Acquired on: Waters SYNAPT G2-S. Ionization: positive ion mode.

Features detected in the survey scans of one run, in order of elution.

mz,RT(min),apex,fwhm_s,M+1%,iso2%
149.127,12.49,2.1e2,15,-,-
83.079,12.49,2.0e2,8,-,-
159.111,12.49,1.6e2,6,-,-
179.127,12.51,4.0e2,7,-,-
355.249,12.51,3.9e2,3,-,-
173.129,12.51,3.6e2,16,-,-
595.394,12.52,3.7e2,3,-,-
156.127,12.52,3.0e2,8,-,-
523.490,12.52,2.9e2,8,-,-
327.202,12.52,2.6e2,11,-,-
146.975,12.52,2.3e2,8,-,-
841.328,12.52,2.1e2,15,-,-
233.151,12.52,3.3e2,13,-,-
371.191,12.52,3.2e2,13,-,-
640.639,12.52,2.3e2,6,-,-
125.065,12.52,1.9e2,6,-,-
438.353,12.53,3.4e2,5,-,-
490.229,12.53,3.2e2,29,-,-
164.089,12.53,3.0e2,5,-,-
269.247,12.53,2.9e2,10,-,-
95.079,12.53,2.8e2,19,-,-
158.092,12.53,2.3e2,4,-,-
529.391,12.54,4.6e2,9,-,-
611.376,12.54,3.4e2,4,-,-
281.249,12.54,3.4e2,22,-,-
81.063,12.54,3.2e2,17,-,-
495.259,12.54,2.9e2,30,-,-
123.061,12.54,2.5e2,14,-,-
245.151,12.54,2.1e2,8,-,-
457.289,12.55,4.6e2,9,-,-
733.579,12.55,4.4e2,8,-,-
137.958,12.55,3.9e2,6,-,-
357.242,12.55,3.4e2,23,-,-
209.187,12.55,2.9e2,71,-,-
568.346,12.55,2.9e2,4,-,-
840.319,12.55,2.1e2,8,-,-
108.049,12.55,1.8e2,8,-,-
567.346,12.55,1.8e2,6,-,-
573.377,12.56,4.4e2,5,-,-
551.373,12.56,3.6e2,7,-,-
233.074,12.56,3.6e2,11,-,-
614.086,12.56,3.3e2,11,-,-
243.884,12.56,3.2e2,20,-,-
349.300,12.57,4.0e2,5,-,-
507.346,12.57,3.7e2,8,-,-
225.219,12.57,3.4e2,5,-,-
241.066,12.57,2.7e2,3,-,-
397.302,12.59,4.6e2,8,-,-
222.169,12.59,2.6e2,10,-,-
209.151,12.59,2.5e2,7,-,-
147.061,12.59,2.5e2,4,-,-
250.176,12.59,2.4e2,3,-,-
91.022,12.59,2.2e2,5,-,-
535.415,12.60,3.2e2,6,-,-
150.061,12.60,2.6e2,22,-,-
425.334,12.60,2.6e2,9,-,-
326.220,12.60,2.5e2,7,-,-
105.063,12.62,4.4e2,9,-,-
506.198,12.62,3.2e2,10,-,-
537.507,12.62,2.8e2,7,-,-
561.252,12.62,2.6e2,26,-,-
146.066,12.62,2.3e2,14,-,-
138.061,12.62,2.1e2,9,-,-
529.848,12.62,2.0e2,8,-,-
365.210,12.64,3.7e2,55,-,-
550.441,12.64,3.1e2,12,-,-
495.249,12.64,2.5e2,11,-,-
397.277,12.64,2.1e2,23,-,-
141.109,12.64,1.5e2,8,-,-
506.203,12.65,4.3e2,16,-,-
193.155,12.65,3.7e2,7,-,-
593.351,12.65,1.9e2,5,-,-
527.409,12.68,4.2e2,9,-,-
204.119,12.68,3.8e2,9,-,-
121.070,12.68,3.4e2,32,-,-
284.294,12.68,3.2e2,11,-,-
152.100,12.68,2.5e2,7,-,-
208.118,12.68,2.0e2,11,-,-
864.562,12.69,4.6e2,9,80,-
908.599,12.69,4.1e2,7,-,-
820.539,12.69,3.9e2,4,-,-
483.379,12.69,3.4e2,24,-,-
664.540,12.69,3.0e2,10,-,-
551.450,12.69,2.8e2,13,-,-
720.554,12.69,2.3e2,8,-,-
402.364,12.69,1.9e2,24,-,-
121.095,12.69,1.8e2,13,-,-
245.224,12.72,3.7e2,13,-,-
172.128,12.72,3.6e2,18,-,-
121.058,12.72,3.4e2,21,-,-
208.153,12.72,3.2e2,18,-,-
522.613,12.72,2.8e2,24,-,-
379.229,12.72,2.3e2,12,-,-
273.221,12.74,4.4e2,19,-,-
399.331,12.74,3.1e2,10,-,-
112.089,12.74,2.7e2,14,-,-
284.236,12.74,2.6e2,6,-,-
692.518,12.74,2.5e2,10,-,-
102.948,12.76,4.5e2,29,-,-
928.729,12.76,4.4e2,14,57,-
